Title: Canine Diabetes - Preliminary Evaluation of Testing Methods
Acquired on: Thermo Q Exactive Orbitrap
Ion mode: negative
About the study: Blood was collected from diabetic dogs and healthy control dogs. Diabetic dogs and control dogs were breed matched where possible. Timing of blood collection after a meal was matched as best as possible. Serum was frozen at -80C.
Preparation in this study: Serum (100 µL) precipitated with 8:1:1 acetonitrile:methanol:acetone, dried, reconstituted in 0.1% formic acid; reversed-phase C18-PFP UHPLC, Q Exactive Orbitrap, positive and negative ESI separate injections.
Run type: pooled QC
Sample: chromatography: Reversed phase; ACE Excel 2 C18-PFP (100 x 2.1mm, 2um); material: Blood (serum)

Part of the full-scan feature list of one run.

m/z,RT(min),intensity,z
117.0193,0.70,4.7e4,-
328.9063,0.70,4.7e4,-
262.9525,0.70,4.2e4,-
144.9229,0.70,4.0e4,-
250.0153,0.70,3.4e4,-
101.0072,0.70,3.3e4,-
228.9601,0.70,2.1e5,-
188.9129,0.70,1.5e5,-
218.9463,0.70,1.5e5,-
231.9552,0.70,1.4e5,-
262.9356,0.70,1.3e5,-
263.0994,0.70,1.3e5,-
210.9315,0.70,1.2e5,-
200.0176,0.70,1.2e5,-
79.9565,0.70,9.8e4,-
321.1029,0.70,9.6e4,-
255.0301,0.70,9.2e4,-
312.9428,0.70,7.0e4,-
331.9883,0.70,7.0e4,-
293.0868,0.70,6.9e4,-
74.0241,0.70,5.5e4,-
115.0149,0.70,5.4e4,-
292.8914,0.70,4.8e4,-
170.0647,0.70,4.6e4,-
254.9393,0.70,4.6e4,-
219.0099,0.70,4.6e4,-
228.9403,0.70,3.8e4,-
309.9326,0.70,3.8e4,-
356.1219,0.70,3.5e4,-
244.0075,0.70,1.4e5,-
350.1138,0.70,1.4e5,-
312.9971,0.70,1.4e5,-
266.9914,0.70,1.2e5,-
249.0219,0.70,1.1e5,-
322.8979,0.70,9.2e4,-
180.8996,0.70,7.7e4,-
354.0221,0.70,7.4e4,-
389.0894,0.70,7.3e4,-
263.0532,0.70,6.3e4,-
88.0399,0.70,6.1e4,-
271.0042,0.70,5.4e4,-
253.9656,0.70,5.4e4,-
341.9448,0.70,5.3e4,-
337.0768,0.70,5.3e4,-
422.9586,0.70,5.1e4,-
113.0244,0.70,3.4e4,-
214.0028,0.71,2.3e5,-
165.9920,0.71,2.0e5,-
174.0151,0.71,1.8e5,-
406.9536,0.71,1.7e5,1
259.8161,0.71,1.3e5,-
132.9699,0.71,1.2e5,-
104.9537,0.71,1.2e5,-
267.0841,0.71,8.6e4,-
180.8812,0.71,8.0e4,-
129.0194,0.71,7.9e4,-
172.8678,0.71,6.9e4,-
437.0450,0.71,6.7e4,-
136.9098,0.71,5.6e4,-
286.9124,0.71,5.2e4,-
196.0363,0.71,4.3e4,-
179.0563,0.71,4.2e4,-
435.9954,0.71,4.1e4,-
218.0485,0.71,3.9e4,-
209.0810,0.71,2.4e5,-
178.8843,0.71,2.2e5,-
173.0091,0.71,1.6e5,-
316.9861,0.71,1.1e5,-
186.9648,0.71,9.0e4,-
170.8710,0.71,8.8e4,-
245.9831,0.71,8.0e4,-
191.9859,0.71,7.1e4,-
88.8993,0.71,7.1e4,-
116.0255,0.71,6.9e4,-
176.0117,0.71,6.3e4,-
320.0207,0.71,5.8e4,-
217.9876,0.71,5.7e4,-
85.0287,0.71,5.1e4,-
346.0128,0.71,4.1e4,-
126.8810,0.71,3.9e4,-
222.9452,0.71,3.7e4,-
451.9702,0.71,3.6e4,-
189.9889,0.71,2.2e5,-
322.9708,0.71,2.0e5,-
181.9660,0.71,1.9e5,-
384.0626,0.71,1.5e5,1
346.8787,0.71,1.4e5,1
283.0581,0.71,1.2e5,-
100.9878,0.71,1.2e5,-
115.0037,0.71,8.8e4,-
432.9153,0.71,8.7e4,-
183.9630,0.71,7.3e4,-
312.9557,0.71,5.4e4,-
205.9538,0.71,5.4e4,-
531.0794,0.71,5.2e4,-
244.9105,0.71,5.2e4,-
418.9046,0.71,5.1e4,-
230.9366,0.71,4.9e4,-
262.9720,0.71,4.7e4,-
118.9872,0.71,4.5e4,-
